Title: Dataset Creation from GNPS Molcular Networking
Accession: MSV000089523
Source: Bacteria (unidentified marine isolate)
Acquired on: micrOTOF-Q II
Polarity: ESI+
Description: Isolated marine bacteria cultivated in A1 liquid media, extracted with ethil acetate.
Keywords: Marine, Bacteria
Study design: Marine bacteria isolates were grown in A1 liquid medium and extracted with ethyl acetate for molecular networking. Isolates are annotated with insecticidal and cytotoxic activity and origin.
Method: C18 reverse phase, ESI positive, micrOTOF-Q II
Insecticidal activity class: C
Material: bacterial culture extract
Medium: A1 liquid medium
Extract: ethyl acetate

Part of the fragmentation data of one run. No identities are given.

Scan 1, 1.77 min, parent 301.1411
(105.0678,48.50)
(107.0877,100.00)
(117.0664,63.63)
(123.9595,90.93)
(136.9467,65.18)
(146.0449,15.16)
(152.0346,71.24)
(255.0571,43.94)
(263.0921,50.00)
(270.0688,65.18)
(283.2058,59.12)
(285.2055,40.91)
(291.0816,62.12)
(293.1843,56.06)
(295.1905,53.03)

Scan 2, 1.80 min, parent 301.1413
(109.0608,19.84)
(123.9480,10.33)
(261.1647,12.40)
(265.1510,19.01)
(299.1287,14.47)
(301.1440,100.00)

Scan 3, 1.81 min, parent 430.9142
(53.9227,16.66)
(158.9623,17.94)
(255.0959,9.61)
(265.8661,11.54)
(275.7541,10.89)
(278.0850,17.31)
(293.1971,19.87)
(294.9375,100.00)
(296.9174,28.20)
(305.2232,23.07)
(306.0367,15.38)
(313.9870,11.54)
(321.1350,26.93)
(337.3130,12.82)
(349.7214,8.33)
(389.9583,30.13)
(414.9675,17.94)
(425.0898,18.59)

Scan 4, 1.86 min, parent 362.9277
(58.0015,11.47)
(90.9059,6.56)
(90.9700,33.62)
(93.0022,9.01)
(158.9624,100.00)
(293.1918,26.22)
(293.9780,7.38)
(295.9997,14.76)
(300.1819,28.69)
(301.1285,33.62)
(317.1946,20.50)
(318.6942,13.11)
(336.1888,30.32)
(361.2990,24.58)

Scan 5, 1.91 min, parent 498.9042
(148.9188,34.57)
(158.9655,53.27)
(294.0153,37.38)
(294.9319,77.59)
(295.0141,42.99)
(295.1902,35.52)
(352.9151,35.52)
(353.8768,30.83)
(356.9036,31.79)
(358.9719,39.26)
(362.9240,97.22)
(363.0601,45.80)
(365.0970,74.76)
(367.1769,40.19)
(370.8650,33.64)
(404.0121,38.31)
(414.8781,30.83)
(430.9020,100.00)

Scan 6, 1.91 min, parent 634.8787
(90.9759,9.63)
(133.0282,5.31)
(294.9345,38.16)
(316.9801,4.76)
(322.8932,4.64)
(360.8429,4.76)
(362.9251,100.00)
(364.9171,9.84)
(365.1040,8.96)
(376.9203,8.29)
(410.8795,6.52)
(420.8776,9.74)
(430.9072,52.34)
(487.9809,4.98)
(488.8747,4.76)
(566.9553,5.31)
(572.0936,4.76)
(632.7911,5.09)

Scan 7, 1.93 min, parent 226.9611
(91.0491,16.16)
(95.0565,100.00)
(100.0527,25.76)
(112.0945,38.33)
(113.0604,19.17)
(119.9646,16.16)
(137.0712,28.74)
(208.1135,24.55)

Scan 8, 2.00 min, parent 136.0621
(94.0689,100.00)
(117.0541,49.17)
(119.0307,46.66)
(121.0375,34.16)
(123.0601,22.50)

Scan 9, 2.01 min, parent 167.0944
(93.0450,7.77)
(94.0529,25.90)
(96.0391,9.07)
(102.0517,10.36)
(105.0448,7.51)
(106.0617,32.13)
(107.0586,22.28)
(108.0609,14.50)
(109.0648,15.28)
(110.0486,26.42)
(121.0761,11.14)
(122.0674,100.00)
(123.0795,46.90)
(124.0667,18.40)
(128.0411,11.14)
(139.0954,58.01)
(149.0609,10.62)
(165.1150,12.43)

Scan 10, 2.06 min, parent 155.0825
(45.0027,5.60)
(92.0396,10.35)
(96.0367,10.35)
(97.0691,12.07)
(98.0550,30.18)
(99.0871,19.40)
(100.0883,18.53)
(108.0775,16.38)
(110.0578,18.10)
(127.0849,100.00)
(136.0671,15.94)
(137.0837,22.41)

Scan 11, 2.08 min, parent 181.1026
(94.0572,70.02)
(95.0512,81.84)
(96.0585,55.47)
(105.0728,52.73)
(106.0642,66.36)
(108.0399,39.99)
(109.0778,98.19)
(110.0775,72.71)
(111.0041,44.56)
(113.0608,79.98)
(120.0829,64.55)
(121.0713,50.00)
(122.0661,100.00)
(136.1117,39.99)
(137.0352,54.54)
(147.0389,40.92)
(151.0856,62.74)
(161.1154,40.92)

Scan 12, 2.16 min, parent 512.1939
(136.0615,62.30)
(137.0546,4.52)
(267.0767,13.72)
(268.1039,100.00)
(269.1040,11.82)
(270.1058,3.13)

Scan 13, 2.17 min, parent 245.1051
(96.0132,3.47)
(98.0569,18.47)
(102.0939,4.28)
(103.0529,5.10)
(108.0795,3.24)
(110.0574,2.45)
(112.0478,3.42)
(113.0348,18.23)
(114.0503,3.94)
(125.0695,100.00)
(126.0742,5.25)
(128.0509,2.15)
(130.0612,4.90)
(153.1018,2.70)
(181.0992,29.66)
(182.1053,4.26)

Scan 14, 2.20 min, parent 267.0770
(94.0356,6.24)
(103.0361,2.26)
(108.0469,2.82)
(109.0527,5.43)
(110.0696,3.00)
(119.0352,34.11)
(136.0612,100.00)
(137.0530,10.86)

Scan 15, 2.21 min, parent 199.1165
(96.0409,66.65)
(101.0474,16.16)
(103.0840,46.46)
(107.0285,10.10)
(107.0977,11.11)
(108.0806,37.38)
(109.0960,52.54)
(115.0444,100.00)
(121.0704,40.41)
(125.0695,36.35)
(126.0518,20.20)
(129.1651,15.15)
(129.8860,22.22)
(130.0586,66.65)
(142.0747,51.51)
(143.0775,37.38)
(153.1040,36.35)
(181.0923,46.46)

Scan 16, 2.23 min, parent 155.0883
(97.0092,29.52)
(99.0852,100.00)
(113.0508,39.36)
(127.0801,26.23)

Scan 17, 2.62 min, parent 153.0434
(82.0326,6.52)
(107.0688,11.27)
(108.0459,10.87)
(109.0511,8.11)
(110.0323,100.00)
(111.1123,5.93)
(124.1087,5.33)

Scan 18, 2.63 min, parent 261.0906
(86.0535,25.05)
(97.0428,12.19)
(100.0759,13.77)
(101.0583,11.74)
(102.0572,11.29)
(110.0485,17.38)
(112.0628,11.51)
(113.0656,16.70)
(114.0432,11.06)
(119.0470,10.61)
(123.0603,25.05)
(133.0659,10.83)
(141.0668,100.00)
(142.0763,14.44)
(152.0853,10.38)
(169.0980,10.38)
(172.0904,22.35)
(197.0957,28.44)

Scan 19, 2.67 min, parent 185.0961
(94.0638,24.55)
(95.0587,28.74)
(96.0560,19.76)
(97.0750,29.35)
(98.0430,25.76)
(98.8870,14.97)
(100.0702,100.00)
(106.0596,14.97)
(107.0582,52.69)
(110.0681,29.35)
(111.1037,34.74)
(112.1037,32.32)
(123.0716,21.56)
(125.0469,28.74)
(131.9733,22.16)
(139.0869,16.16)
(147.9519,10.78)

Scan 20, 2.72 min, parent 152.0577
(88.0973,5.30)
(93.0607,40.92)
(95.0443,35.60)
(96.0372,12.88)
(107.0638,26.51)
(109.9432,15.15)
(110.0294,100.00)
(117.1198,8.33)
(123.0823,37.89)
(133.0444,29.54)
(134.0608,25.00)

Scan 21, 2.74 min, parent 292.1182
(91.0492,7.52)
(102.1058,7.97)
(109.0755,7.75)
(111.0393,16.81)
(113.0692,11.29)
(121.0237,11.51)
(125.0652,10.62)
(130.0583,42.04)
(155.0845,7.30)
(158.0607,13.94)
(257.0342,7.52)
(263.1819,6.86)
(272.1544,11.72)
(273.1416,11.29)
(274.1245,9.07)
(275.1901,9.52)
(276.1356,10.62)
(292.1180,100.00)

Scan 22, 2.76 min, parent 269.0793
(92.0192,2.79)
(94.0349,10.57)
(109.0512,5.57)
(110.0339,43.63)
(111.0353,3.41)
(119.0327,56.64)
(120.0377,4.22)
(136.0611,100.00)
(137.0462,78.22)
(138.0487,5.78)

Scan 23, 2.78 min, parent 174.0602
(92.0486,19.73)
(94.0456,20.31)
(96.0523,7.28)
(97.0367,7.09)
(101.9319,4.98)
(102.0440,100.00)
(103.0509,85.64)
(104.0521,13.99)
(105.0637,9.00)
(114.0316,9.77)
(117.0551,11.88)
(118.0569,9.58)
(128.0487,40.99)
(129.0434,34.67)
(130.0616,76.07)
(133.0488,7.28)
(146.0599,28.74)
(174.0624,26.05)

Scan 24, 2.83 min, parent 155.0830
(82.0576,23.07)
(94.9459,5.77)
(97.0089,21.79)
(99.0851,44.87)
(108.0781,46.14)
(117.0554,14.75)
(127.0212,7.05)
(127.0832,100.00)

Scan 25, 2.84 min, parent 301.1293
(95.0472,43.76)
(98.0526,62.51)
(100.0232,33.03)
(107.0504,39.30)
(110.0668,58.05)
(111.0603,86.62)
(114.0570,41.95)
(124.0830,52.68)
(125.0679,39.30)
(127.0815,34.81)
(131.0628,44.64)
(255.1172,44.64)
(261.1557,45.54)
(273.1291,100.00)
(281.1275,34.81)
(283.0021,35.71)
(285.0698,39.30)
(299.0698,40.17)

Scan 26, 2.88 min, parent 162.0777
(89.0266,40.99)
(93.0393,48.00)
(94.0409,100.00)
(103.0541,48.00)
(105.0709,68.02)
(108.0528,100.00)
(112.0564,16.00)
(116.0574,50.00)
(117.0636,31.01)
(119.0369,34.01)
(121.0466,49.00)
(123.0634,85.99)
(132.0591,25.00)

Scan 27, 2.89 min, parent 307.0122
(95.0576,3.37)
(98.0583,12.93)
(99.0890,24.16)
(110.0343,3.85)
(111.0329,3.53)
(114.0663,3.45)
(119.0397,3.29)
(127.0888,49.83)
(128.0836,3.61)
(130.0610,6.42)
(131.0580,3.61)
(135.9913,4.01)
(149.0202,6.02)
(155.0806,100.00)
(162.0793,4.09)
(278.1595,3.45)
(288.0634,3.45)
(290.1091,6.26)

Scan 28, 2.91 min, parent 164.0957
(92.0196,24.77)
(93.0280,23.83)
(105.0669,100.00)
(106.0556,7.95)
(108.0719,34.57)
(118.9122,5.61)
(119.0309,26.17)
(119.9746,4.67)
(120.0443,67.29)
(121.0506,61.67)
(122.0542,22.90)
(123.0556,20.09)
(124.9360,9.81)
(135.0659,29.44)
(153.0117,6.08)
(161.9021,2.80)
(164.0988,66.36)

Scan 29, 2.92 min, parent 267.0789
(92.0215,7.17)
(94.0298,10.41)
(95.0621,6.82)
(97.1042,7.51)
(107.0401,7.51)
(108.0580,7.85)
(110.0454,20.48)
(114.9653,6.99)
(119.0361,36.35)
(125.0799,9.90)
(127.0606,8.70)
(131.0938,10.92)
(133.9493,8.36)
(136.0594,100.00)
(137.0503,9.56)
(144.0347,6.48)
(156.0818,6.99)
(265.0737,7.17)

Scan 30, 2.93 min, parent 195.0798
(91.0386,22.73)
(94.0625,49.10)
(95.0510,48.19)
(97.0080,30.00)
(98.0545,61.82)
(99.0358,29.10)
(99.0961,38.18)
(107.0469,43.63)
(110.0586,100.00)
(111.0017,57.28)
(111.0546,42.72)
(121.0464,41.82)
(123.0855,45.46)
(125.0615,45.46)
(128.0445,38.18)
(147.0919,53.61)
(148.0829,53.61)
(153.1546,32.74)
